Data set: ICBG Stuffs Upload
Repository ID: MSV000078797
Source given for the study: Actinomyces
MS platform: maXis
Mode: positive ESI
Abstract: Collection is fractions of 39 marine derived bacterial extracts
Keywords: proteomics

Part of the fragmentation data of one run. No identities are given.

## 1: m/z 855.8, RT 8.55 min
159.0 (68), 175.0 (34), 227.0 (100), 243.9 (56), 265.3 (38), 297.6 (37), 357.1 (33), 378.8 (33), 388.9 (36), 430.9 (49), 502.9 (32), 519.3 (41), 677.3 (36), 851.7 (38)

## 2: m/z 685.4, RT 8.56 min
127.7 (12), 137.1 (13), 179.1 (15), 193.1 (12), 230.9 (15), 271.1 (12), 370.9 (21), 467.9 (14), 615.5 (13), 682.4 (18), 683.4 (13), 683.5 (14), 683.6 (14), 685.4 (100)

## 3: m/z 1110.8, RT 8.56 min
135.0 (22), 159.0 (37), 226.9 (100), 327.5 (20), 362.9 (45), 422.9 (24), 430.9 (36), 433.3 (22), 498.9 (39), 499.0 (20), 566.9 (22), 711.1 (22), 774.5 (22), 952.0 (24)

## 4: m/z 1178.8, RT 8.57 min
135.0 (29), 159.0 (41), 168.8 (33), 226.9 (95), 294.9 (30), 336.9 (29), 345.1 (41), 366.0 (30), 430.9 (100), 463.9 (36), 498.9 (36), 567.9 (38), 702.9 (30), 1014.8 (29)

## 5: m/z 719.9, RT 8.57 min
83.3 (28), 128.9 (33), 150.1 (31), 159.0 (29), 162.9 (29), 174.9 (32), 176.9 (34), 226.9 (100), 313.1 (29), 413.9 (39), 420.9 (28), 717.4 (31), 717.5 (37), 719.8 (33)

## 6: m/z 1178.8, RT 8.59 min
118.9 (28), 159.0 (35), 159.0 (30), 227.0 (100), 362.9 (53), 430.9 (86), 447.9 (29), 498.9 (37), 566.9 (32), 634.9 (48), 702.9 (44), 745.8 (31), 830.6 (30), 838.8 (28)

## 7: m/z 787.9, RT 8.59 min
104.1 (29), 159.0 (64), 187.1 (31), 195.0 (30), 209.1 (28), 226.9 (100), 244.9 (28), 362.9 (37), 476.4 (31), 505.4 (28), 745.2 (29), 785.5 (31), 787.5 (40), 788.2 (33)

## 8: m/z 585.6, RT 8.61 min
121.4 (62), 159.0 (91), 209.0 (59), 226.9 (78), 255.2 (52), 263.1 (58), 344.8 (55), 433.3 (51), 554.4 (55), 582.9 (52), 583.9 (69), 585.4 (99), 585.5 (78), 585.6 (100)

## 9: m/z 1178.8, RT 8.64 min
107.0 (34), 138.2 (35), 159.0 (92), 226.9 (80), 302.6 (37), 362.9 (51), 430.9 (100), 499.9 (35), 514.4 (38), 566.9 (44), 843.7 (33), 859.1 (38), 878.8 (43), 1004.7 (33)

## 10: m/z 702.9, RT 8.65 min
75.9 (17), 148.2 (18), 159.0 (57), 227.0 (100), 229.0 (22), 233.1 (18), 266.0 (19), 299.2 (17), 337.9 (18), 349.2 (19), 382.3 (18), 515.0 (17), 700.6 (35), 702.5 (17)

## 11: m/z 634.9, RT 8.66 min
135.7 (18), 159.0 (53), 161.1 (17), 184.9 (21), 227.0 (100), 501.4 (14), 508.3 (18), 520.9 (19), 570.4 (14), 571.5 (15), 590.4 (19), 609.4 (15), 634.6 (15), 634.7 (17)

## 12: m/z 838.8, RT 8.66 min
131.6 (7), 137.0 (8), 159.0 (23), 159.7 (7), 227.0 (100), 228.2 (8), 294.9 (12), 362.9 (23), 363.9 (7), 430.9 (24), 498.9 (8), 597.6 (7), 770.4 (7), 839.1 (8)

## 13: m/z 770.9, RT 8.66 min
73.4 (13), 74.0 (17), 131.0 (13), 135.3 (14), 159.0 (38), 169.1 (13), 218.3 (15), 227.0 (100), 227.5 (14), 228.0 (17), 231.0 (15), 294.1 (14), 294.9 (21), 362.9 (23)

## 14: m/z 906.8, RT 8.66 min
159.0 (17), 210.7 (19), 226.9 (100), 294.9 (19), 332.6 (18), 362.9 (45), 430.9 (34), 434.8 (18), 487.2 (18), 498.9 (22), 560.3 (20), 705.5 (18), 803.1 (18), 903.6 (25)

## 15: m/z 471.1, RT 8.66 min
94.2 (36), 98.9 (28), 116.1 (100), 117.1 (27), 122.1 (27), 128.1 (32), 138.1 (30), 151.7 (27), 159.1 (32), 172.1 (42), 173.1 (28), 174.1 (33), 212.0 (34), 266.9 (30)

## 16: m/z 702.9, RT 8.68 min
65.2 (20), 69.6 (22), 103.8 (23), 109.1 (22), 149.0 (24), 159.0 (68), 226.9 (100), 228.0 (52), 231.9 (21), 307.2 (20), 362.9 (29), 574.5 (22), 700.0 (26), 702.5 (24)

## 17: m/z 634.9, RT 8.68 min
46.7 (19), 94.3 (20), 96.6 (26), 102.7 (19), 135.0 (19), 159.0 (48), 227.0 (100), 240.9 (19), 263.1 (21), 275.1 (21), 280.1 (19), 388.9 (23), 576.4 (20), 609.7 (23)

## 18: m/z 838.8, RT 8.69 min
73.0 (13), 77.9 (11), 87.3 (11), 121.9 (12), 125.4 (11), 159.0 (36), 227.0 (100), 282.1 (11), 287.0 (12), 362.9 (27), 430.9 (15), 446.3 (13), 660.8 (12), 706.2 (12)

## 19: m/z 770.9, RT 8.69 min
117.7 (12), 159.0 (69), 227.0 (100), 227.0 (12), 228.0 (30), 231.1 (12), 256.3 (11), 274.8 (12), 362.9 (16), 463.8 (11), 513.5 (11), 574.2 (12), 654.0 (14), 745.5 (12)

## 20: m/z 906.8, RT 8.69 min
159.0 (28), 226.9 (100), 257.0 (12), 294.9 (18), 362.9 (43), 363.0 (13), 364.0 (19), 394.9 (13), 410.2 (13), 430.9 (42), 431.3 (12), 566.9 (14), 702.9 (13), 905.0 (13)

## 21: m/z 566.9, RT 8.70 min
98.5 (19), 116.5 (18), 129.5 (20), 135.1 (18), 159.0 (100), 162.9 (18), 227.0 (84), 227.9 (18), 261.1 (18), 329.3 (18), 451.8 (18), 473.3 (24), 542.3 (22), 563.4 (20)

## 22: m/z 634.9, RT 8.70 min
47.6 (16), 92.9 (15), 139.1 (16), 159.0 (80), 227.0 (100), 231.1 (14), 273.5 (14), 296.0 (19), 560.3 (17), 608.8 (15), 614.1 (16), 621.3 (16), 631.4 (15), 632.9 (16)

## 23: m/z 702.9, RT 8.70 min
159.0 (52), 166.6 (12), 223.9 (12), 227.0 (100), 227.9 (13), 362.9 (12), 626.4 (11), 661.5 (11), 699.5 (15), 700.0 (13), 700.5 (11), 700.6 (16), 702.5 (13), 702.7 (12)

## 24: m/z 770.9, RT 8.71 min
56.5 (13), 135.0 (12), 159.0 (34), 160.0 (17), 193.1 (11), 226.8 (13), 226.9 (100), 294.9 (16), 362.9 (26), 365.2 (11), 427.3 (13), 428.3 (11), 746.5 (13), 767.6 (12)

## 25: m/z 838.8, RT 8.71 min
159.0 (27), 168.0 (9), 226.9 (100), 228.0 (8), 294.9 (10), 301.2 (8), 362.9 (12), 371.2 (8), 430.9 (12), 658.4 (8), 678.9 (8), 800.5 (9), 815.9 (9), 835.7 (8)

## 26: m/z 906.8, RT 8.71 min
49.1 (14), 153.1 (14), 159.0 (28), 175.9 (15), 191.0 (16), 226.6 (13), 227.0 (100), 294.9 (13), 362.9 (36), 430.9 (28), 498.9 (13), 674.8 (14), 866.0 (13), 906.8 (12)

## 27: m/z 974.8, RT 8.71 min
64.8 (13), 91.0 (13), 159.0 (42), 201.1 (15), 226.9 (100), 309.0 (14), 362.9 (25), 384.1 (13), 430.9 (37), 471.4 (13), 498.9 (18), 555.2 (13), 771.6 (13), 838.4 (13)

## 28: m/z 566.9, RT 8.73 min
84.1 (22), 93.9 (23), 110.8 (25), 115.5 (26), 152.8 (26), 159.0 (71), 163.0 (23), 227.0 (100), 230.9 (39), 273.1 (26), 298.9 (47), 303.1 (22), 564.3 (23), 565.4 (23)

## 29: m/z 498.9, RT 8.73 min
47.2 (23), 110.1 (20), 159.0 (67), 162.9 (20), 184.9 (16), 227.0 (100), 227.1 (20), 228.0 (18), 230.9 (28), 388.9 (16), 496.3 (17), 496.9 (18), 497.3 (18), 498.8 (18)

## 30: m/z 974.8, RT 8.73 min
159.0 (28), 227.0 (100), 242.1 (14), 258.3 (16), 359.4 (15), 362.9 (22), 363.9 (20), 399.2 (14), 430.9 (23), 454.8 (16), 498.9 (24), 557.5 (14), 768.1 (16), 842.5 (16)

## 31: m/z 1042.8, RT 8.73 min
159.0 (51), 167.7 (17), 176.0 (14), 227.0 (100), 229.0 (14), 294.9 (19), 362.9 (31), 430.9 (23), 431.9 (15), 455.2 (14), 477.5 (16), 498.9 (15), 566.9 (22), 746.9 (18)

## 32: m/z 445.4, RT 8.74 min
108.0 (35), 141.0 (33), 150.1 (35), 159.0 (37), 179.0 (53), 189.0 (31), 211.1 (42), 229.1 (34), 376.3 (33), 399.2 (83), 443.2 (35), 443.4 (49), 445.2 (36), 445.4 (100)

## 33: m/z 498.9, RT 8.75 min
91.0 (16), 101.0 (19), 110.1 (17), 116.2 (18), 119.4 (18), 139.0 (18), 139.4 (17), 159.0 (100), 179.0 (17), 227.0 (40), 228.0 (18), 229.0 (18), 442.3 (20), 496.8 (28)

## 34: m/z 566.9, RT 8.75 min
52.8 (16), 58.1 (12), 159.0 (100), 160.0 (19), 227.0 (62), 235.1 (14), 274.1 (12), 331.2 (16), 497.3 (14), 545.3 (14), 547.2 (12), 564.4 (18), 565.4 (14), 565.4 (18)

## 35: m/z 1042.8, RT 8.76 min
227.0 (100), 294.9 (14), 305.0 (15), 319.3 (13), 327.8 (13), 349.0 (15), 362.9 (31), 363.7 (13), 428.3 (13), 430.9 (45), 498.9 (16), 502.9 (13), 566.9 (13), 1020.7 (15)

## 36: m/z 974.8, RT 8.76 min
99.8 (15), 159.0 (21), 163.8 (15), 227.0 (100), 228.0 (14), 320.9 (18), 362.9 (23), 363.0 (15), 430.9 (44), 431.9 (14), 498.9 (24), 499.9 (17), 566.9 (17), 772.0 (15)

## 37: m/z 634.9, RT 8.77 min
91.0 (22), 159.0 (73), 227.0 (100), 227.9 (16), 230.9 (15), 237.1 (13), 289.2 (13), 594.4 (13), 597.9 (16), 600.7 (13), 614.8 (17), 633.2 (30), 634.8 (14), 634.9 (14)

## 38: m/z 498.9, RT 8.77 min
54.1 (18), 66.8 (16), 94.1 (23), 159.0 (100), 162.9 (20), 163.9 (22), 201.0 (19), 226.9 (37), 277.9 (17), 391.3 (18), 430.2 (18), 439.3 (19), 496.8 (19), 497.3 (37)

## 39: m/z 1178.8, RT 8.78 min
159.0 (29), 226.9 (100), 243.9 (28), 311.0 (30), 362.9 (59), 430.9 (35), 498.9 (52), 500.9 (27), 566.9 (41), 567.9 (34), 634.9 (40), 702.9 (28), 705.5 (26), 770.9 (29)

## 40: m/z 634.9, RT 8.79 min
91.0 (17), 159.0 (61), 161.0 (10), 227.0 (100), 227.9 (14), 229.0 (10), 263.1 (12), 467.3 (11), 548.5 (10), 569.5 (10), 582.4 (10), 632.5 (11), 633.1 (53), 635.1 (26)

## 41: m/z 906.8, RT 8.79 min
83.3 (8), 91.0 (8), 148.5 (8), 159.0 (26), 226.9 (100), 355.1 (8), 362.9 (26), 430.9 (18), 450.9 (7), 680.9 (8), 745.8 (8), 789.5 (9), 812.6 (8), 902.6 (12)

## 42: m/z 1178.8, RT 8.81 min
159.0 (29), 216.9 (13), 227.0 (100), 249.3 (18), 362.9 (22), 430.9 (27), 464.2 (15), 498.9 (17), 500.4 (14), 580.3 (18), 625.5 (15), 634.9 (15), 903.9 (16), 955.1 (15)

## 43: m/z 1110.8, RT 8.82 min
85.9 (18), 181.3 (22), 224.8 (16), 226.9 (100), 243.9 (17), 248.2 (17), 362.9 (34), 430.9 (57), 437.2 (16), 566.9 (39), 581.4 (17), 633.5 (17), 699.8 (21), 1095.5 (16)

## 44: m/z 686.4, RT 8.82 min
91.0 (26), 135.0 (29), 220.1 (29), 226.9 (49), 227.9 (31), 273.9 (31), 281.0 (28), 293.2 (28), 294.9 (46), 304.2 (37), 533.1 (28), 683.5 (47), 683.6 (45), 686.4 (100)

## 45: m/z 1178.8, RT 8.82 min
159.0 (20), 227.0 (100), 243.9 (22), 294.9 (37), 362.9 (31), 430.9 (47), 439.2 (20), 465.2 (24), 498.9 (69), 498.9 (23), 533.2 (22), 566.9 (38), 840.1 (24), 976.6 (21)

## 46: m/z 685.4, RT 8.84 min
94.3 (21), 137.1 (27), 223.1 (25), 257.0 (22), 277.2 (24), 460.8 (21), 467.2 (20), 604.7 (21), 619.3 (22), 683.1 (23), 683.6 (22), 683.6 (41), 685.4 (100), 685.6 (45)

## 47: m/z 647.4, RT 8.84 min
157.1 (20), 159.0 (27), 174.9 (21), 216.9 (21), 361.2 (20), 362.9 (19), 421.3 (22), 532.4 (21), 601.4 (21), 612.4 (19), 626.1 (24), 645.5 (31), 647.4 (100), 647.6 (34)

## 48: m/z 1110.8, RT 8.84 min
159.0 (45), 227.0 (100), 294.9 (19), 362.9 (70), 371.2 (21), 430.9 (29), 471.5 (24), 498.9 (31), 566.9 (49), 594.0 (22), 634.9 (36), 693.8 (20), 772.7 (21), 935.5 (20)

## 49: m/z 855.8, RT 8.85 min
76.5 (35), 149.0 (38), 159.0 (33), 186.2 (35), 225.0 (35), 227.0 (100), 228.0 (34), 362.9 (44), 386.2 (33), 429.4 (53), 488.8 (38), 715.8 (34), 853.6 (43), 853.6 (64)

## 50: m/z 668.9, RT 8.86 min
49.1 (27), 92.3 (23), 159.0 (24), 227.0 (100), 269.0 (24), 278.1 (23), 311.3 (31), 383.2 (23), 496.3 (24), 503.3 (24), 571.5 (30), 603.5 (24), 648.8 (27), 649.1 (23)

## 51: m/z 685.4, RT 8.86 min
212.1 (25), 226.9 (43), 298.9 (25), 355.1 (25), 599.4 (25), 663.8 (30), 664.8 (25), 681.5 (31), 681.8 (25), 682.1 (25), 683.5 (30), 683.6 (75), 685.4 (100), 685.5 (29)

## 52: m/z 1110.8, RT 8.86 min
92.7 (22), 139.8 (21), 145.9 (22), 159.0 (19), 169.6 (20), 227.0 (100), 262.9 (19), 283.1 (20), 362.9 (41), 366.9 (28), 430.9 (70), 566.9 (41), 571.4 (18), 724.1 (19)

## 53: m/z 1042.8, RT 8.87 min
159.0 (36), 226.9 (100), 266.7 (17), 279.2 (17), 362.9 (69), 430.9 (32), 437.9 (16), 498.9 (24), 503.1 (17), 503.4 (21), 503.9 (16), 566.9 (17), 770.8 (23), 787.8 (17)

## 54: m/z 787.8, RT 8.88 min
107.1 (29), 134.2 (29), 159.0 (75), 181.1 (28), 223.1 (32), 226.9 (100), 242.9 (29), 243.9 (37), 295.0 (36), 378.2 (30), 502.9 (30), 764.5 (33), 784.9 (29), 785.6 (43)

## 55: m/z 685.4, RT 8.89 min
45.7 (27), 207.0 (30), 221.1 (28), 227.0 (30), 312.8 (26), 362.9 (32), 472.2 (28), 487.2 (28), 516.4 (27), 650.4 (28), 662.1 (32), 683.6 (45), 685.4 (100), 685.6 (46)

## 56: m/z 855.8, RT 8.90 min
133.0 (36), 135.0 (35), 159.0 (75), 227.0 (100), 247.1 (31), 259.1 (34), 279.2 (33), 330.9 (34), 409.2 (35), 421.0 (32), 422.9 (39), 487.3 (34), 587.0 (31), 853.6 (37)

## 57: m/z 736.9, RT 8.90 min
159.0 (32), 191.0 (30), 202.0 (25), 227.0 (100), 279.1 (24), 420.8 (22), 456.8 (24), 457.2 (28), 466.3 (25), 528.9 (27), 623.4 (27), 668.6 (28), 734.5 (28), 734.5 (44)

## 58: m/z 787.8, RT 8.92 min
159.0 (64), 169.6 (32), 227.0 (100), 227.0 (29), 265.1 (34), 287.0 (30), 402.8 (31), 406.9 (36), 409.1 (35), 585.5 (32), 785.6 (34), 787.5 (30), 787.6 (39), 788.0 (61)

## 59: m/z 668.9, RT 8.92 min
102.5 (55), 150.1 (56), 159.0 (85), 159.0 (91), 189.9 (56), 207.1 (58), 227.0 (100), 283.3 (70), 311.3 (75), 312.3 (56), 346.8 (55), 476.4 (55), 526.5 (79), 643.8 (56)

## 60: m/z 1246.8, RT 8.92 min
134.0 (26), 159.0 (27), 227.0 (100), 320.2 (30), 362.9 (56), 430.9 (27), 488.9 (30), 566.9 (46), 576.8 (28), 634.9 (29), 636.5 (27), 671.4 (24), 702.9 (32), 802.8 (24)
